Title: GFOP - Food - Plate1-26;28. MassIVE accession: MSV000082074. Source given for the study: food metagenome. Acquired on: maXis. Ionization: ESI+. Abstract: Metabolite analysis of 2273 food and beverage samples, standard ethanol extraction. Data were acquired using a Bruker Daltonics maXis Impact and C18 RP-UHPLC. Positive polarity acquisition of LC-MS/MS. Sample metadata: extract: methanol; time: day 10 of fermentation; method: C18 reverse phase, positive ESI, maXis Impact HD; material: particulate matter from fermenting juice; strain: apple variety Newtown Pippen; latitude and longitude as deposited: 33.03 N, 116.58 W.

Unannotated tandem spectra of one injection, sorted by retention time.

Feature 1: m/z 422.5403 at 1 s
strong (>30%): 130.9991 149.0117 167.0233
medium (5-30%): 331.9589 393.9738

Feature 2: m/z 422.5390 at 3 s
strong (>30%): 131.0009 149.0112 167.0217 393.9736
medium (5-30%): 238.9751

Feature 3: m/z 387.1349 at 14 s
strong (>30%): 122.9231 205.0677 223.0666 387.1353
medium (5-30%): 157.0349 175.0452 202.0607 206.0649 206.8867 225.0651 241.0771 265.0770 279.0939
weak (<5%): 119.0167 139.0235 143.0179 145.0350 161.0306 193.0540 224.0675 266.0799 280.0956

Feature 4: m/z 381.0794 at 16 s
strong (>30%): 202.0601
medium (5-30%): 156.0367 193.0551 194.0715 381.0793
weak (<5%): 129.0314 138.0354 141.0313 150.0358 163.0450 165.0419 171.0410 184.0503 203.0586

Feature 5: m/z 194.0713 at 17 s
strong (>30%): 101.0079 119.0179 131.0182 133.0343 145.0334 157.0342 175.0438
medium (5-30%): 103.0292 112.0364 113.0064 115.0211 120.0193 130.0450 137.0289 139.0218 143.0184 149.0294 151.0441 158.0355 161.0308 163.0456 173.0302

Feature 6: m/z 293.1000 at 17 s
strong (>30%): 129.0309 202.0601
medium (5-30%): 98.9735 120.0247 138.0351 141.0300 147.0312 150.0361 156.0365 165.0419 171.0416 193.0544 239.0436
weak (<5%): 111.0199 119.0174 134.0221 157.0422 161.0119 162.0364 221.0334 223.0666 257.0568

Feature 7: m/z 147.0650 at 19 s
strong (>30%): 82.0645 100.0742
medium (5-30%): 67.0412 80.0475 83.0480 85.0124 101.0773 131.0182
weak (<5%): 69.0316 84.0445 85.0286 113.0064

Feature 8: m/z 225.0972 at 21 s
strong (>30%): 81.0322 85.0270 97.0271 115.0375 125.0227 133.0495
medium (5-30%): 69.0316 70.0625 71.0105 73.0270 84.0793 87.0426 98.0291 98.9742 113.0219 122.0597 142.0854 144.0479 150.0533 153.0560 194.0812 209.1303

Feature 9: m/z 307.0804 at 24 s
strong (>30%): 126.0363 144.0474
medium (5-30%): 99.0244 111.0061 127.0426 129.0306 145.0509 147.0319 163.0402 164.9854 165.0428 177.0539 186.0565 201.0565 202.0598 205.0497 229.0536 247.0609
weak (<5%): 85.0268 146.0465 156.0370 239.0458

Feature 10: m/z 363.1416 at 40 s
strong (>30%): 260.1045 278.1140 304.0927
medium (5-30%): 86.0315 86.0955 111.0519 129.0312 175.0301 177.0098 183.0125 189.0041 193.0373 201.0114 203.0486 205.0711 209.0394 232.1072 237.0287 255.0347 261.1043 276.1021 305.0933

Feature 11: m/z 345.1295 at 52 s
strong (>30%): 132.0440 284.1154 302.1255 327.1212 345.1307
medium (5-30%): 134.0583 136.0750 150.0551 151.0616 194.0666 232.1088 242.0952 257.1018 259.1206 260.1219 277.1328 285.0972 303.1274 328.1253
weak (<5%): 120.0436 131.0025 231.0732

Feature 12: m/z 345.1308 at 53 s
strong (>30%): 132.0437 284.1133 302.1241 327.1214 345.1310
medium (5-30%): 133.0479 134.0598 136.0741 150.0539 151.0631 164.9851 176.0698 194.0668 232.1115 242.0920 257.0977 259.1184 260.1248 285.1066
weak (<5%): 140.0818 277.1335 303.1306

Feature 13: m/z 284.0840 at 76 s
strong (>30%): 112.0271 121.0337 122.0413 135.0314 161.0115 161.0479 179.0231 179.0598 209.0331
medium (5-30%): 113.0355 126.0253 129.0315 143.0014 143.0376 173.0117 182.0518 187.0274 189.0469 196.0527 205.0375 207.0547 233.0363

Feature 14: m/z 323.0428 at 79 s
strong (>30%): 164.9845 205.0147
medium (5-30%): 116.9626 131.0002 132.9590 134.9738 146.9721 148.9897 150.9690 159.0071 162.9916 163.0374 165.9885 176.9856 177.0214 186.9980 206.9970 231.0320 261.0435
weak (<5%): 158.9727 188.0044 203.0314

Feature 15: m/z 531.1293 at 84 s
strong (>30%): 145.0605 264.0320
medium (5-30%): 160.0072 163.0397 179.0176 195.0126 236.0379 265.0374 297.0584
weak (<5%): 365.0128

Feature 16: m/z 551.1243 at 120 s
strong (>30%): 163.0388
medium (5-30%): 164.0424 273.0280 411.0602 429.0723
weak (<5%): 135.0434 145.0283 231.0167 249.0289 267.0407 374.0760 387.0599 393.0508 405.0687 412.0650 423.0824 430.0714 447.0819

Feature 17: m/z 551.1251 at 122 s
strong (>30%): 163.0387
medium (5-30%): 145.0281 164.0425 273.0301 411.0607 429.0714
weak (<5%): 135.0423 231.0162 249.0281 255.0190 374.0757 393.0486 405.0705 412.0635 423.0782 430.0724 447.0797

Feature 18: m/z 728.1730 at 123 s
strong (>30%): 163.0388 377.0847
medium (5-30%): 164.0424 355.1035 374.0768 375.1268 378.0880 585.1144
weak (<5%): 215.0533 359.0718 411.0616 429.0720 551.1240

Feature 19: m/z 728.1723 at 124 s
strong (>30%): 163.0387 377.0847
medium (5-30%): 164.0420 355.1033 374.0779 378.0887 585.1128
weak (<5%): 375.1268 411.0604 429.0711 551.1243

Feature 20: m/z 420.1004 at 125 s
strong (>30%): 163.0391
medium (5-30%): 135.0437 145.0277 164.0422 231.0187 249.0271 273.0285 411.0599
weak (<5%): 117.0332 203.0215 237.0073 255.0175 267.0382 317.0546 323.0470 341.0548 369.0497 387.0610 393.0493 405.0706

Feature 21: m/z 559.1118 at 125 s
strong (>30%): 163.0391 377.0856
medium (5-30%): 164.0421 205.0697 252.9837 378.9892 409.0235
weak (<5%): 135.0437 145.0284 163.0103 203.0558 302.9961 330.9939 378.0886 391.0178 407.0258 410.0231 427.0317

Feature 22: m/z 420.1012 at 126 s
strong (>30%): 163.0387
medium (5-30%): 135.0435 145.0269 164.0425 231.0177 249.0296 267.0403 273.0282 411.0607
weak (<5%): 117.0332 143.0011 185.0138 203.0238 237.0073 255.0192 291.0428 323.0441 341.0566 369.0477 393.0504 405.0710 412.0650

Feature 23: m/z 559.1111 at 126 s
strong (>30%): 163.0390
medium (5-30%): 164.0420 205.0687 377.0859 409.0197
weak (<5%): 135.0434 145.0299 303.0008 330.9924 372.9937 378.0861 378.9898 391.0121 410.0192 427.0301

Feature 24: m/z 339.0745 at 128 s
strong (>30%): 163.0387
medium (5-30%): 85.0288 130.9946 135.0436 143.0041 145.0271 161.0106 164.0439 185.0113 189.0072 194.9934 205.0064 215.0241 218.9956 219.0199 237.0271 255.0220 256.0185 267.0377 273.0298 337.0976
weak (<5%): 117.0280

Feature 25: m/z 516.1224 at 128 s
strong (>30%): 163.0390
medium (5-30%): 164.0423 273.0286 393.0529 411.0619 429.0721
weak (<5%): 135.0428 145.0284 160.1341 213.0050 231.0188 249.0299 255.0168 341.0547 349.0633 405.0718 430.0766 447.0803

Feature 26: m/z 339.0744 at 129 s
strong (>30%): 163.0382 273.0272
medium (5-30%): 97.0267 135.0444 145.0275 161.0052 164.0421 164.9854 170.9962 185.0144 189.0034 201.0072 203.0206 215.0231 219.0145 221.0339 231.0214 237.0264 255.0179 274.0336
weak (<5%): 117.0322 307.0399

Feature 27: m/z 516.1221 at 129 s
strong (>30%): 163.0388
medium (5-30%): 145.0282 164.0426 237.0094 249.0316 273.0295 393.0486 411.0605 429.0742
weak (<5%): 85.0266 127.0393 135.0430 165.0430 231.0155 255.0172 291.0381 323.0424 341.0543 367.0312 405.0708 412.0642 430.0722

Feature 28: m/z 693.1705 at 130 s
strong (>30%): 163.0389
medium (5-30%): 164.0424 374.0772 411.0604 429.0711 567.1041 585.1147
weak (<5%): 145.0265 337.1047 375.0774 393.0518 405.0698 423.0834 551.1262 568.1000 586.1132 603.1244

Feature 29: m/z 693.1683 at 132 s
strong (>30%): 163.0385
medium (5-30%): 164.0412 374.0760 411.0623 429.0688 567.1015 585.1168 586.1130
weak (<5%): 135.0438 145.0277 337.0932 341.0575 375.0815 383.0799 393.0521 405.0648 551.1243 603.1215

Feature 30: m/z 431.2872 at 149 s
strong (>30%): 86.0949 163.0381 171.1492 199.1448 233.1502
medium (5-30%): 72.0786 87.0987 147.0439 172.1517 185.1642 200.1470 213.1588 215.1400
weak (<5%): 120.0640 123.0443 129.1037 135.0414 145.0299 164.0414 186.1685 203.0356 234.1551
